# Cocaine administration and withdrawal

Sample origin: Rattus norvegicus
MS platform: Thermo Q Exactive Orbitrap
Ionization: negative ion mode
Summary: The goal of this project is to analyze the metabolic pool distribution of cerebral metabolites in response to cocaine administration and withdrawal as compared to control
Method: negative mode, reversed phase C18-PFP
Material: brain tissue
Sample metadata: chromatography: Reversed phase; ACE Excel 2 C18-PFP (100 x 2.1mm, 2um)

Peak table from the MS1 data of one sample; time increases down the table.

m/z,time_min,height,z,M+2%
600.1,1.83,6.9e3,-,-
522.3,1.83,6.7e3,1,-
606.5,1.83,6.2e3,-,-
940.1,1.83,6.2e3,1,-
712.2,1.84,1.0e4,-,-
652.9,1.84,1.7e4,-,-
419.2,1.84,1.2e4,1,-
153.1,1.84,8.5e3,1,-
443.2,1.85,1.5e4,-,-
444.2,1.85,1.0e4,1,-
187.1,1.85,9.2e3,-,-
374.1,1.85,5.9e3,-,-
276.2,1.85,5.6e3,-,-
436.2,1.86,2.1e4,1,-
341.1,1.86,1.2e4,1,-
240.1,1.86,7.7e3,-,-
454.2,1.87,1.8e4,1,-
270.1,1.87,1.1e4,-,-
304.1,1.87,6.0e3,-,-
352.1,1.88,2.0e4,-,-
286.2,1.88,7.6e3,-,-
125.0,1.88,6.4e3,-,-
541.9,1.88,1.1e4,-,-
272.1,1.88,7.4e3,-,-
544.0,1.88,7.3e3,-,-
381.3,1.89,7.3e3,-,-
356.0,1.90,1.8e4,1,-
499.2,1.90,1.1e4,1,-
412.1,1.90,1.0e4,-,-
241.0,1.90,7.5e3,-,-
526.3,1.92,1.5e4,-,-
551.2,1.92,1.2e4,1,-
331.2,1.92,8.5e3,-,-
239.1,1.92,8.0e3,-,-
332.2,1.92,7.9e3,-,-
596.2,1.92,1.1e4,1,-
272.2,1.92,9.3e3,-,-
498.7,1.92,9.1e3,-,-
315.2,1.92,7.3e3,-,-
618.4,1.92,7.1e3,-,-
218.1,1.93,3.1e4,-,-
715.4,1.93,3.0e4,1,16
345.1,1.93,2.7e4,1,10
215.2,1.93,2.0e4,-,-
540.4,1.93,1.5e4,-,-
240.1,1.93,1.5e4,-,-
385.2,1.93,1.3e4,1,-
344.3,1.93,1.2e4,-,-
231.1,1.93,1.2e4,-,-
541.5,1.93,1.1e4,-,-
617.3,1.93,1.0e4,-,-
154.0,1.93,8.5e3,-,-
367.3,1.93,8.3e3,-,-
364.2,1.93,7.5e3,-,-
521.2,1.93,7.4e3,-,-
444.2,1.93,7.3e3,-,-
523.3,1.93,7.2e3,-,-
522.4,1.93,7.0e3,-,-
413.2,1.93,7.0e3,1,-
542.3,1.93,6.8e3,-,-
359.2,1.93,6.4e3,-,-
187.3,1.94,2.6e4,-,-
245.2,1.94,2.2e4,-,-
560.3,1.94,9.8e3,-,-
234.2,1.94,8.4e3,-,-
714.3,1.94,8.2e3,-,-
476.2,1.94,7.8e3,-,-
170.2,1.94,7.7e3,-,-
192.0,1.94,7.7e3,-,-
235.2,1.94,6.7e3,-,-
745.2,1.94,6.7e3,1,-
383.3,1.94,6.7e3,-,-
405.2,1.94,6.6e3,-,-
298.2,1.94,6.1e3,-,-
527.3,1.94,6.0e3,-,-
457.0,1.94,6.0e3,-,-
230.2,1.94,5.7e3,-,-
711.2,1.94,8.2e3,-,-
375.2,1.94,6.8e3,-,-
557.3,1.94,6.7e3,-,-
377.1,1.94,6.7e3,-,-
877.9,1.94,6.6e3,-,-
228.1,1.94,6.3e3,-,-
353.2,1.94,6.3e3,-,-
342.2,1.94,5.8e3,-,-
376.3,1.94,5.7e3,-,-
369.2,1.95,4.0e4,1,14
691.2,1.95,1.4e4,1,-
314.2,1.95,1.0e4,-,-
524.3,1.95,9.0e3,1,-
326.2,1.95,8.9e3,-,-
337.2,1.95,8.9e3,1,-
308.2,1.95,6.9e3,-,-
605.2,1.95,6.4e3,-,-
564.2,1.95,6.2e3,-,-
535.3,1.95,6.0e3,-,-
516.3,1.96,4.2e4,1,25
328.2,1.96,3.6e4,-,-
293.1,1.96,3.3e4,1,-
536.0,1.96,1.5e4,-,-
